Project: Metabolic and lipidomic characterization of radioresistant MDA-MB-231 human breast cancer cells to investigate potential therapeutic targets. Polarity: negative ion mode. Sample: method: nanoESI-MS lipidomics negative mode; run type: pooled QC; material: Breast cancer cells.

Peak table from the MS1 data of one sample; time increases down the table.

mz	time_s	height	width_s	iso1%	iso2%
552.2	6	4.3e3	8	-	-
805.4	6	4.1e3	3	-	-
615.3	6	3.9e3	10	-	-
612.8	6	5.4e3	2	-	-
577.7	6	4.7e3	4	-	-
888.6	6	4.6e3	7	-	-
1088.7	6	3.9e3	3	-	-
1063.2	6	3.8e3	9	-	-
1066.3	6	3.5e3	3	-	-
606.6	7	4.7e3	3	-	-
633.9	7	3.1e3	6	-	-
621.0	7	3.0e3	3	-	-
512.4	7	2.8e3	2	-	-
565.8	7	6.5e3	2	-	-
550.0	7	4.3e3	2	-	-
617.1	7	4.1e3	3	-	-
1042.7	7	3.5e3	8	66	-
1088.8	7	3.0e3	6	-	-
635.9	7	2.8e3	12	-	-
1041.1	7	2.8e3	2	-	-
539.0	7	7.4e3	8	-	-
835.6	7	6.1e3	5	60	-
576.1	7	5.1e3	7	-	-
718.6	7	4.3e3	3	-	-
556.4	7	3.7e3	3	-	-
774.5	7	3.4e3	3	-	-
844.3	7	3.2e3	7	-	-
558.6	7	6.8e3	3	-	-
757.9	7	5.6e3	7	-	-
509.4	7	5.0e3	2	-	-
776.5	7	3.8e3	3	59	-
579.2	7	3.5e3	2	-	-
1063.5	7	3.1e3	4	-	-
759.3	7	5.2e3	12	-	-
883.7	7	3.6e3	1	-	-
775.6	7	3.6e3	7	-	-
719.6	7	3.6e3	5	-	-
804.8	7	3.3e3	5	-	-
638.1	7	3.2e3	7	-	-
615.4	7	5.0e3	5	-	-
591.7	7	4.8e3	4	-	-
537.8	7	4.7e3	2	-	-
613.6	7	4.0e3	4	-	-
861.6	7	3.8e3	5	-	-
592.8	7	3.7e3	13	-	-
605.8	7	3.1e3	3	-	-
1035.7	7	3.1e3	1	-	-
889.7	7	3.1e3	6	-	-
1061.0	7	2.9e3	1	-	-
1014.2	7	2.9e3	1	-	-
1087.1	7	2.9e3	5	-	-
558.0	7	4.6e3	1	-	-
1042.7	7	3.9e3	5	-	-
533.0	7	3.5e3	4	-	-
818.1	7	3.2e3	2	-	-
863.6	8	4.9e3	6	66	-
634.3	8	3.2e3	4	-	-
863.7	8	5.5e3	5	58	-
844.6	8	4.1e3	3	-	-
716.5	8	2.8e3	4	-	-
596.3	8	7.2e3	4	-	-
748.6	8	6.4e3	7	-	-
607.9	8	6.4e3	3	-	-
790.5	8	6.0e3	5	-	-
887.6	8	5.9e3	5	-	-
836.4	8	4.1e3	6	76	-
1061.3	8	3.5e3	3	-	-
833.7	8	3.4e3	3	-	-
551.9	8	2.9e3	3	-	-
631.5	8	2.8e3	5	-	-
789.3	8	7.2e3	12	-	-
610.5	8	6.7e3	3	-	-
1065.4	8	3.7e3	5	-	-
716.7	8	3.3e3	1	-	-
1012.9	8	3.3e3	8	-	-
1061.6	8	3.0e3	16	-	-
810.5	8	4.1e3	6	-	-
576.4	8	4.1e3	2	-	-
836.0	8	3.6e3	1	-	-
766.6	8	3.4e3	3	-	-
1065.1	8	3.2e3	1	-	-
642.0	8	3.0e3	9	-	-
718.6	8	5.0e3	5	-	-
833.7	8	4.0e3	18	-	-
615.6	8	4.0e3	2	-	-
861.6	8	3.4e3	1	-	-
838.5	8	3.0e3	4	78	-
509.1	8	7.0e3	6	-	-
588.0	8	6.3e3	9	-	-
833.2	8	3.0e3	3	-	-
592.5	8	4.2e3	3	-	-
507.1	8	3.6e3	8	-	-
872.6	8	3.0e3	2	79	-
508.1	8	3.0e3	4	-	-
596.3	9	5.7e3	2	-	-
560.5	9	5.2e3	3	-	-
550.8	9	3.7e3	6	-	-
883.6	9	3.4e3	5	-	-
511.0	9	5.6e3	12	-	-
560.0	9	5.1e3	4	-	-
624.0	9	3.7e3	9	-	-
626.3	9	3.4e3	2	-	-
648.3	9	3.1e3	6	-	-
539.1	9	7.0e3	6	55	-
749.6	9	3.6e3	8	-	-
1062.4	9	3.1e3	11	-	-
534.0	9	4.4e3	8	-	-
861.6	9	3.5e3	2	77	-
549.4	9	3.1e3	8	-	-
582.2	9	6.5e3	3	-	-
511.1	9	6.2e3	6	-	-
570.4	9	2.8e3	4	-	-
558.3	9	6.4e3	9	-	-
550.1	9	5.8e3	4	-	-
510.1	9	3.8e3	8	-	-
533.6	10	2.9e3	3	-	-
588.5	10	4.1e3	4	-	-
773.6	10	3.0e3	7	-	-
535.8	10	6.8e3	2	-	-
759.6	10	6.5e3	4	-	-
558.6	10	6.4e3	5	-	-
1040.6	10	3.6e3	11	-	-
774.5	10	3.4e3	3	-	-
837.5	10	3.4e3	4	-	-
512.0	10	3.2e3	5	-	-
792.4	10	2.8e3	7	-	-
538.9	10	5.6e3	1	-	-
556.9	10	5.3e3	17	-	-
818.6	10	4.9e3	2	-	-
591.1	10	4.3e3	9	-	-
634.9	10	3.4e3	1	-	-
1013.6	10	2.8e3	10	-	-
609.3	10	6.4e3	1	-	-
887.6	10	5.8e3	6	58	-
511.3	10	5.1e3	2	-	-
1037.6	10	3.4e3	4	-	-
567.9	10	5.3e3	4	-	-
1041.0	10	3.2e3	2	-	-
579.6	10	3.2e3	2	-	-
789.3	10	5.2e3	1	-	-
606.6	10	5.2e3	6	-	-
758.5	10	5.1e3	5	-	-
630.3	10	2.9e3	2	-	-
604.8	10	2.9e3	3	-	-
785.1	11	6.5e3	4	-	-
617.0	11	3.5e3	2	-	-
605.8	11	3.5e3	5	-	-
568.7	11	3.4e3	1	-	-
861.7	11	3.2e3	1	-	-
582.2	11	5.1e3	2	-	-
818.4	11	4.7e3	6	-	-
581.2	11	4.4e3	3	-	-
507.1	11	2.9e3	5	-	-
750.5	11	3.9e3	1	54	-
632.2	11	3.9e3	9	-	-
610.3	11	6.6e3	1	-	-
557.3	11	4.7e3	2	-	-
589.7	11	3.6e3	2	-	-
575.6	11	3.5e3	3	-	-
539.7	11	2.8e3	2	-	-
534.4	11	6.2e3	6	-	-
844.4	11	3.9e3	1	60	-
774.5	11	3.9e3	5	-	-
759.6	11	6.4e3	3	-	-
559.4	11	4.9e3	2	-	-
580.8	11	4.6e3	9	-	-
552.0	11	3.7e3	5	-	-
640.2	11	3.1e3	5	-	-
1086.6	11	3.0e3	4	-	-
1014.0	11	2.9e3	1	-	-
886.6	11	6.9e3	6	-	-
784.3	11	3.7e3	1	-	-
766.5	11	3.1e3	4	-	-
623.3	11	3.0e3	8	-	-
792.4	11	2.8e3	3	-	-
617.0	12	4.6e3	4	-	-
533.1	12	3.3e3	6	-	-
507.5	12	2.9e3	5	-	-
641.3	12	2.8e3	7	-	-
582.7	12	7.2e3	11	-	-
509.1	12	6.3e3	6	-	-
833.7	12	3.6e3	2	-	-
656.2	12	3.2e3	12	-	-
766.5	12	3.1e3	9	65	-
538.1	12	6.7e3	13	-	-
808.4	12	4.8e3	3	-	-
615.6	12	4.4e3	2	-	-
633.3	12	3.5e3	2	-	-
1013.4	12	2.8e3	4	-	-
578.6	12	4.9e3	2	-	-
865.5	12	2.8e3	6	-	-
790.4	12	5.9e3	7	-	-
761.5	12	5.5e3	1	-	-
888.5	12	3.7e3	3	-	-
1038.0	12	3.7e3	8	-	-
1068.7	12	3.4e3	8	-	-
1011.4	12	2.9e3	2	-	-
1037.1	12	2.9e3	4	-	-
590.1	12	5.3e3	9	-	-
783.7	12	4.6e3	7	-	-
775.5	12	4.0e3	6	-	-
1039.7	12	3.3e3	4	-	-
579.5	12	3.0e3	2	-	-
761.1	12	5.9e3	2	-	-
550.1	12	5.1e3	7	-	-
626.1	12	3.7e3	3	-	-
556.1	12	3.6e3	3	-	-
790.8	12	3.4e3	2	-	-
776.6	12	3.3e3	8	-	-
864.6	12	2.9e3	4	-	-
886.6	12	5.6e3	2	-	-
784.8	12	5.5e3	3	-	-
748.6	12	5.1e3	2	-	-
631.0	12	4.2e3	11	-	-
634.2	12	3.5e3	8	-	-
533.1	12	3.5e3	7	-	-
595.6	13	4.8e3	2	-	-
596.5	13	4.6e3	1	-	-
864.6	13	3.7e3	4	-	-
550.8	13	2.8e3	3	-	-
557.0	13	5.1e3	5	-	-
1066.2	13	4.9e3	21	84	-
819.4	13	4.6e3	9	54	-
624.0	13	4.4e3	1	-	-
593.4	13	4.1e3	3	-	-
1062.7	13	3.6e3	2	91	-
1087.2	13	3.4e3	2	80	-
722.6	13	3.1e3	6	-	-
862.5	13	2.9e3	3	-	-
626.0	13	2.9e3	4	-	-
568.1	13	6.6e3	5	54	-
757.9	13	5.4e3	10	-	-
600.2	13	4.4e3	7	52	-
810.0	13	4.3e3	4	-	-
581.1	13	3.8e3	9	-	-
599.8	13	3.6e3	4	-	-
716.5	13	3.5e3	4	-	-
819.7	13	3.1e3	2	80	-
816.4	13	3.0e3	9	79	-
1086.2	13	3.0e3	5	-	-
1061.3	13	2.9e3	3	-	-
560.5	13	7.0e3	3	-	-
592.2	13	6.1e3	14	-	-
576.1	13	4.8e3	8	-	-
806.5	13	4.6e3	4	-	-
566.9	13	4.3e3	1	-	-
510.3	13	4.2e3	6	-	-
1065.4	13	3.8e3	4	-	-
1067.4	13	3.7e3	4	-	-
615.0	13	3.5e3	5	-	-
1038.4	13	3.5e3	11	-	-
831.4	13	3.1e3	3	-	-
637.0	13	2.8e3	8	-	-
583.7	13	6.0e3	2	-	-
759.2	13	5.3e3	13	-	-
761.7	13	4.8e3	1	-	-
581.9	13	4.1e3	4	-	-
883.5	13	3.5e3	2	-	-
838.4	13	2.9e3	8	-	-
612.9	13	5.7e3	10	-	-
538.5	13	5.7e3	8	-	-
718.6	13	5.2e3	5	-	-
617.1	13	4.1e3	8	-	-
631.2	13	4.0e3	6	-	-
591.4	13	3.5e3	1	-	-
609.5	13	7.1e3	8	-	-
596.2	13	6.9e3	8	-	-
580.1	13	5.1e3	4	-	-
589.0	13	4.1e3	4	-	-
618.1	13	3.9e3	4	-	-
591.4	13	3.6e3	4	-	-
1057.7	13	2.8e3	1	90	-
861.6	13	3.6e3	3	75	-
567.7	13	3.5e3	2	-	-
549.7	13	3.2e3	4	-	-
764.5	13	2.9e3	5	-	-
625.6	13	2.8e3	2	-	-
863.6	14	5.8e3	2	-	-
784.6	14	5.5e3	7	-	-
615.2	14	4.1e3	11	-	-
750.6	14	3.5e3	4	-	-
1068.4	14	3.4e3	13	74	-
577.0	14	3.3e3	3	-	-
640.1	14	3.3e3	3	-	-
554.3	14	2.9e3	8	-	-
548.1	14	2.8e3	7	-	-
744.7	14	2.8e3	7	-	-
582.2	14	6.1e3	5	-	-
818.4	14	5.7e3	4	-	-
558.6	14	5.6e3	1	-	-
835.5	14	5.1e3	10	-	-
591.1	14	4.3e3	9	-	-
776.5	14	3.5e3	5	-	-
749.6	14	3.1e3	7	-	-
624.5	14	2.9e3	3	63	-
614.0	14	4.0e3	6	-	-
722.6	14	3.8e3	4	-	-
719.6	14	3.3e3	7	-	-
820.5	14	3.3e3	8	-	-
551.1	14	4.0e3	13	-	-
549.9	14	3.7e3	1	-	-
644.0	14	3.1e3	3	-	-
551.1	14	4.8e3	11	-	-
888.6	14	4.1e3	4	-	-
783.4	14	3.8e3	3	-	-
630.2	14	3.7e3	10	-	-
805.9	14	3.5e3	8	-	-
746.5	14	2.9e3	6	-	-
511.0	14	5.5e3	5	-	-
746.5	14	3.3e3	4	-	-
549.0	14	3.3e3	11	-	-
611.2	14	7.2e3	6	-	-
774.5	14	4.0e3	6	-	-
757.4	14	3.5e3	7	-	-
1060.2	14	2.9e3	17	-	-
792.6	14	2.8e3	1	-	-
592.3	14	5.4e3	4	-	-
616.8	14	3.3e3	3	-	-
1089.6	14	2.9e3	12	-	-
579.1	15	4.5e3	3	-	-
630.9	15	3.7e3	2	-	-
750.6	15	3.4e3	2	69	-
614.9	15	3.4e3	7	-	-
550.4	15	3.2e3	1	-	-
883.6	15	3.0e3	2	-	-
1014.2	15	2.8e3	1	-	-
511.2	15	6.4e3	2	-	-
748.6	15	5.5e3	8	-	-
784.8	15	4.4e3	3	-	-
836.0	15	3.5e3	1	-	-
804.4	15	3.2e3	10	-	-
807.4	15	6.7e3	5	-	-
565.7	15	6.5e3	1	-	-
718.7	15	6.0e3	4	-	-
612.4	15	5.9e3	7	-	-
508.5	15	3.7e3	4	-	-
640.2	15	3.2e3	7	-	-
732.0	15	2.9e3	1	-	-
577.7	15	5.9e3	6	-	-
533.9	15	4.1e3	9	-	-
721.4	15	3.6e3	4	-	-
749.6	15	3.6e3	3	-	-
831.8	15	3.4e3	9	-	-
593.1	15	3.4e3	2	-	-
539.3	15	5.9e3	1	-	-
887.7	15	5.6e3	1	66	-
509.3	15	5.1e3	1	-	-
861.6	15	4.7e3	3	-	-
834.4	15	4.4e3	12	-	-
1070.2	15	3.0e3	1	-	-
616.1	15	7.4e3	9	-	-
609.8	15	6.4e3	4	-	-
775.6	15	4.1e3	9	-	-
1036.6	15	3.3e3	4	-	-
721.7	15	3.1e3	3	-	-
812.4	15	2.9e3	2	78	-
812.0	15	2.9e3	5	-	-
578.1	15	7.3e3	9	-	-
783.9	15	4.3e3	3	-	-
762.5	15	3.9e3	7	-	-
836.5	15	3.5e3	7	78	-
832.4	15	3.5e3	12	-	-
600.2	15	3.4e3	1	-	-
806.2	15	3.2e3	4	-	-
1012.4	15	3.0e3	6	-	-
722.5	15	2.9e3	3	-	-
568.2	16	6.3e3	9	-	-
616.4	16	5.3e3	2	-	-
539.9	16	3.5e3	2	-	-
1030.3	16	3.2e3	2	-	-
1041.8	16	3.1e3	2	66	-
560.5	16	4.4e3	1	-	-
1036.9	16	2.8e3	9	-	-
864.6	16	4.1e3	7	-	-
591.8	16	3.6e3	1	-	-
818.1	16	2.8e3	1	-	-
576.7	16	2.8e3	3	-	-
588.0	16	6.1e3	10	-	-
597.1	16	4.6e3	7	-	-
621.1	16	2.8e3	1	-	-
557.2	16	5.2e3	10	-	-
630.9	16	3.7e3	8	-	-
774.7	16	3.0e3	3	-	-
747.3	16	3.8e3	1	-	-
883.5	16	3.2e3	7	-	-
626.2	16	3.1e3	10	-	-
608.1	16	7.5e3	3	-	-
609.2	16	7.4e3	3	-	-
748.5	16	5.7e3	3	-	-
1040.4	16	4.4e3	15	-	-
510.2	16	3.6e3	5	-	-
624.2	16	3.5e3	5	-	-
626.4	16	2.8e3	2	-	-
887.6	17	7.5e3	8	-	-
790.3	17	6.0e3	8	-	-
818.4	17	5.9e3	4	-	-
612.5	17	5.2e3	2	-	-
792.5	17	3.4e3	5	-	-
631.2	17	3.4e3	3	-	-
789.4	17	6.8e3	16	-	-
